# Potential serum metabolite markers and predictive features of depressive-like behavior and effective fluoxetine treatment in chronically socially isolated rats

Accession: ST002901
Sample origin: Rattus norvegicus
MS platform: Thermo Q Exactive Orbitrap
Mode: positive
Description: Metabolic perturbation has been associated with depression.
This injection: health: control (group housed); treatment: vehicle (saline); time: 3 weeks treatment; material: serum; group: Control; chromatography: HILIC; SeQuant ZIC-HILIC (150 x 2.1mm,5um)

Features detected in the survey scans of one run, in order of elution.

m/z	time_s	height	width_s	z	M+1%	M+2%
315.9728	327	2.7e4	13	-	-	-
281.1062	330	3.4e5	23	1	13	-
510.4513	330	1.4e5	17	1	30	-
142.1226	330	9.5e4	27	-	-	-
550.3920	330	6.3e4	20	1	38	-
321.0422	330	1.9e4	17	-	-	-
100.0790	330	1.9e4	17	-	-	-
232.1289	334	1.4e6	17	1	10	-
113.0344	334	1.1e6	17	1	5	-
245.0764	334	5.4e5	17	1	11	-
329.1272	334	5.2e5	23	1	12	4
215.1024	334	4.7e5	17	1	9	-
225.0061	334	3.6e5	17	-	-	-
145.0494	334	2.8e5	17	-	-	-
242.0324	334	2.8e5	17	-	-	-
173.0919	334	1.9e5	17	-	-	-
139.0865	334	1.8e5	30	-	-	-
128.0705	334	1.8e5	20	-	-	-
180.0653	334	1.6e5	17	-	-	-
489.1455	334	1.5e5	13	-	-	-
208.0639	334	1.5e5	27	-	-	-
267.0582	334	1.3e5	20	-	-	-
127.0864	334	1.3e5	20	-	-	-
394.1702	334	1.2e5	17	-	-	-
484.4353	334	1.1e5	17	-	-	-
254.1107	334	1.1e5	23	-	-	-
503.1283	334	1.1e5	17	-	-	-
809.2681	334	5.2e4	13	-	-	-
154.0608	334	4.7e4	13	-	-	-
83.0799	334	4.6e4	47	-	-	-
293.1125	334	4.4e4	17	-	-	-
259.0589	334	4.3e4	10	-	-	-
162.0759	334	4.1e4	44	-	-	-
191.0450	334	4.0e4	20	-	-	-
127.0388	334	3.8e4	17	-	-	-
257.1126	334	3.7e4	44	-	-	-
125.0709	334	3.7e4	54	-	-	-
182.0813	334	3.6e4	54	-	-	-
172.0425	334	3.1e4	23	-	-	-
508.0837	334	3.1e4	10	-	-	-
197.0920	334	3.0e4	40	-	-	-
268.9697	334	2.9e4	13	-	-	-
628.5368	334	2.9e4	83	-	-	-
887.5607	334	2.3e4	77	-	-	-
306.0999	334	2.2e4	23	-	-	-
162.0548	337	5.1e5	17	1	9	-
585.2699	337	4.7e5	17	1	36	6
170.1174	337	2.0e5	57	1	11	-
456.4044	337	1.7e5	17	-	-	-
250.0376	337	1.0e5	20	-	-	-
211.1438	337	9.5e4	17	-	-	-
202.0530	337	8.2e4	17	-	-	-
278.2321	337	7.9e4	13	-	-	-
294.1268	337	7.3e4	13	-	-	-
126.0218	337	5.3e4	17	-	-	-
240.1953	337	4.3e4	17	-	-	-
263.0871	337	4.0e4	27	-	-	-
182.0480	337	3.3e4	17	-	-	-
604.2736	337	3.2e4	17	-	-	-
260.2579	337	2.5e4	17	-	-	-
242.0113	340	1.3e6	20	1	9	4
454.3887	340	1.8e5	13	1	31	-
280.0479	340	4.4e4	17	-	-	-
538.2798	340	3.7e4	24	-	-	-
226.1798	340	3.1e4	20	-	-	-
200.0916	340	2.3e4	20	-	-	-
144.9820	344	1.5e6	87	-	-	-
187.0863	344	4.0e5	10	-	-	-
452.3728	344	3.1e5	14	-	-	-
233.1128	344	2.8e5	20	1	10	-
111.0915	344	2.4e5	17	-	-	-
123.0915	344	2.0e5	20	-	-	-
450.3582	344	1.6e5	17	1	35	-
446.3253	344	7.9e4	14	-	-	-
442.3882	344	7.7e4	14	-	-	-
152.1069	344	6.0e4	20	-	-	-
379.1681	344	5.4e4	10	-	-	-
137.0456	344	4.7e4	20	-	-	-
328.3202	344	4.1e4	34	-	-	-
324.2162	344	4.1e4	17	-	-	-
134.0267	344	3.8e4	17	-	-	-
71.0604	344	3.1e4	140	-	-	-
224.1278	344	2.7e4	40	-	-	-
168.1228	344	2.6e4	123	-	-	-
228.2683	344	2.6e4	17	-	-	-
210.0758	347	8.4e5	20	1	11	-
60.0446	347	6.6e5	70	-	-	-
533.3246	347	5.6e5	20	1	29	-
200.1642	347	2.9e5	37	1	14	-
445.2872	347	1.8e5	20	2	39	-
480.2770	347	1.3e5	17	-	-	-
516.2981	347	1.2e5	17	-	-	-
372.1855	347	9.7e4	20	-	-	-
328.1589	347	8.2e4	14	-	-	-
162.0911	347	8.2e4	20	-	-	-
498.2873	347	6.6e4	17	1	27	-
85.0274	347	6.3e4	13	-	-	-
275.1383	347	4.3e4	20	-	-	-
284.1332	347	4.0e4	30	-	-	-
294.1409	347	3.9e4	14	-	-	-
